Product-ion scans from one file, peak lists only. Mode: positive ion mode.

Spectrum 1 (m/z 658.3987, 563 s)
227.2019:100

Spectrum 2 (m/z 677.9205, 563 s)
677.9299:100

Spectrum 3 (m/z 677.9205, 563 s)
227.2013:88 669.4064:38 677.9203:100

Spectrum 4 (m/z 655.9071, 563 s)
655.9160:100

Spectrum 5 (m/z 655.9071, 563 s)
227.2018:90 647.3957:46 655.9079:100

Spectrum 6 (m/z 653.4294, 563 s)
653.4302:100

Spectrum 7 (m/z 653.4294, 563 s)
227.2015:100 644.9178:31 653.4280:52

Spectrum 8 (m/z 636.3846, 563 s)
636.3865:100

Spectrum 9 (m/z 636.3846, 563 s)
227.2015:100

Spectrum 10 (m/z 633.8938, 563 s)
633.8930:100

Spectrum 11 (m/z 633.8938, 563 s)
227.2008:100 625.3815:45 633.8939:87

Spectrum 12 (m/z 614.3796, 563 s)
612.3819:48 614.3768:100

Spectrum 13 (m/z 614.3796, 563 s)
227.2020:100

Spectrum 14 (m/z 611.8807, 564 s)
611.8799:100

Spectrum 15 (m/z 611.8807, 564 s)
227.2015:100 603.3665:55 611.8793:84

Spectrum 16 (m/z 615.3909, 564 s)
615.3887:100

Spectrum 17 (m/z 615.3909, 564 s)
615.3879:100

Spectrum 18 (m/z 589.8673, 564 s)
589.8660:100

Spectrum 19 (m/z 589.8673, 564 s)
227.2017:100 581.3570:31 589.8689:51

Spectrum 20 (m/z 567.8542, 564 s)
567.8538:100

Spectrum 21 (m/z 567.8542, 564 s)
227.2026:100

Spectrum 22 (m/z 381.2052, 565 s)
54.0092:4 130.0496:1 148.0605:1 353.2464:100 353.7488:33 354.2500:9 354.7506:2 364.2362:2

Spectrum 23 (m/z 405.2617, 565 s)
54.0091:100 68.0118:14 130.1587:10 277.2160:9 293.2095:5 365.2698:89 366.2732:21 383.2580:5 405.2619:20

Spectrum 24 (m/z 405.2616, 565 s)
387.2533:100 405.2621:24

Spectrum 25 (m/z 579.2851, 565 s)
54.0092:100 68.0120:15 130.1590:10 277.2169:28 278.2205:6 279.2321:6 295.2275:11 317.2094:14 353.2693:6 365.2695:29 366.2731:7 383.2592:8 405.2619:10 454.2932:8 496.3414:47 497.3437:14 545.8414:6 567.8539:10 568.3556:6 570.3599:7 577.3331:6 579.2853:28

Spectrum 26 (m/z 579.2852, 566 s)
243.2136:26 261.2226:89 353.2699:100 579.2817:62

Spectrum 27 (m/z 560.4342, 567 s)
148.0603:1 353.2462:100 353.7490:31 354.2508:8 354.7515:2 364.2360:1 558.4286:10

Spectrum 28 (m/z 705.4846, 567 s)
705.4825:100

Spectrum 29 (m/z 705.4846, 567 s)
60.0814:1 86.0984:7 125.0007:10 166.0640:1 184.0794:73 703.2729:1 705.4877:100

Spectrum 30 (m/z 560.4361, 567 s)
560.4514:100

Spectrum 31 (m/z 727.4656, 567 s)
727.4632:100

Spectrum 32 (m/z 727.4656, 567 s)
86.0962:1 146.9815:1 206.0558:1 544.3991:46 668.3919:24 727.4666:100

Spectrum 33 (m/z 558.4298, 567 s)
558.4308:100

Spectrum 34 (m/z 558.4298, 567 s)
86.0966:6 125.0000:9 166.0641:2 184.0748:81 558.4333:100

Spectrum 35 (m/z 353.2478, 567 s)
353.2482:100

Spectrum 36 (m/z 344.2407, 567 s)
344.2402:100

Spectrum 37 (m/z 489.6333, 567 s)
489.6309:100

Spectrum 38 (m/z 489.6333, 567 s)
86.0967:14 124.9993:19 184.0743:100

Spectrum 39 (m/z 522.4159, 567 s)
84.0444:13 130.0500:24 148.0605:36 522.4173:100

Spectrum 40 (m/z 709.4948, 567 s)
124.9991:2 184.0734:13 185.0763:6 186.0775:8 187.0818:2 709.4927:100

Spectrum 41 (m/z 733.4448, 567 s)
733.4419:100

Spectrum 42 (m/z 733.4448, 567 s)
184.0736:35 632.3605:11 671.4031:5 705.4859:100 706.4880:16 733.4431:7

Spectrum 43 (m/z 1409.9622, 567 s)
184.0756:3 705.4913:37 706.4969:1 1409.9736:100

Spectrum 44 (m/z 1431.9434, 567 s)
1431.9404:100

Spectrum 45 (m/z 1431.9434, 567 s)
184.0736:1 544.4003:2 668.3926:3 705.4846:7 706.4955:1 727.4682:20 728.4703:1 1409.9602:2 1410.0051:1 1410.9684:1 1431.9501:100

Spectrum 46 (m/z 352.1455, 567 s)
84.0442:85 184.0744:100

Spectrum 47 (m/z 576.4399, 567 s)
576.4406:100

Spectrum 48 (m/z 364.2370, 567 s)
364.2360:100

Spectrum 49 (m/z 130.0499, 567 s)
130.0498:100

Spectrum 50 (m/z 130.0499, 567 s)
130.1617:100

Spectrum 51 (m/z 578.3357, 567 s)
578.3367:100

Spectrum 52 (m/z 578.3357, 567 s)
578.3366:100 578.4486:13

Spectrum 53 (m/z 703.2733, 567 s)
703.2764:100

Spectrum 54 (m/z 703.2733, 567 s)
184.0746:100

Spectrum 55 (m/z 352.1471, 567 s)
54.0089:33 68.0118:8 130.0501:83 130.1588:3 131.0528:4 148.0607:100 149.0633:4 184.0739:60 268.1505:5 277.2165:8 279.7193:9 280.2216:3 295.2277:5 344.2419:64 344.7428:32 345.2437:7 346.2383:40 346.7413:9 352.1482:62

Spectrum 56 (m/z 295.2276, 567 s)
295.2282:100

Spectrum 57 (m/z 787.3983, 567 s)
787.3983:100

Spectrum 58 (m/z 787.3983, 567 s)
725.4048:60 769.3866:66 787.4062:100

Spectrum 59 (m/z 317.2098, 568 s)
317.2103:100

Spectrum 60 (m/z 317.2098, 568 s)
317.1246:4 317.2105:100

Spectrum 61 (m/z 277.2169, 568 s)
277.2163:100

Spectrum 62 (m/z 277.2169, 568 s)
55.0547:21 67.0552:19 77.0392:33 79.0548:47 81.0708:19 91.0548:35 93.0710:43 95.0858:13 105.0710:13 107.0869:23 121.1025:28 135.1181:34 149.1346:16 277.2208:100

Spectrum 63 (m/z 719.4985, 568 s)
719.4976:100
